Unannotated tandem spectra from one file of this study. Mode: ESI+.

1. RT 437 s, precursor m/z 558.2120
strong (>30%): 453.1685
medium (5-30%): 223.9812 453.1447 471.1737 558.2050

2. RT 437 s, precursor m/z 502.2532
strong (>30%): 292.9507

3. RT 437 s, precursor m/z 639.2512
strong (>30%): 286.9885 639.2420

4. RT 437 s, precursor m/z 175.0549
strong (>30%): 85.0328 91.0347 117.0678 130.0612 158.0884

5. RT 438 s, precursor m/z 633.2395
strong (>30%): 298.9978 453.1681 633.2342
medium (5-30%): 261.1156 317.1860 426.3241 573.1604 617.2301

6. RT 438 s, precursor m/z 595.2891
strong (>30%): 335.2536

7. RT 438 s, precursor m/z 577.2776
strong (>30%): 131.0853 155.0134 243.2053 261.2154 335.2456
medium (5-30%): 95.0858 109.0639 151.1519 165.1568 299.1773 317.0586 325.0561 401.2909 415.2092 559.2455

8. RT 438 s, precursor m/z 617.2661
strong (>30%): 283.0173 617.2650
medium (5-30%): 335.2482 335.2687

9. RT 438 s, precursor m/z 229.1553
strong (>30%): 70.0666 86.0929 99.0074 116.0653 218.8448 220.8309 222.9748 224.9859
medium (5-30%): 67.0551 101.1192 200.0869

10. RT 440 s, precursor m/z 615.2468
strong (>30%): 286.9863 615.2423
medium (5-30%): 89.0594 283.0198 335.2433 335.2587 337.2779 355.3163
weak (<5%): 82.0711 109.1181 155.0117 221.1373 297.0777 399.2454 467.3723 572.2780 613.3510

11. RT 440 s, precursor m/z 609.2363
strong (>30%): 311.2511 609.2344
medium (5-30%): 267.0493 280.9776 298.9932 340.2832 422.9944 429.1820 465.1279 498.2768

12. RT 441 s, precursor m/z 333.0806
strong (>30%): 98.9835 185.0410
medium (5-30%): 80.9742 107.9694 159.9864 175.0606 203.9103 290.0813
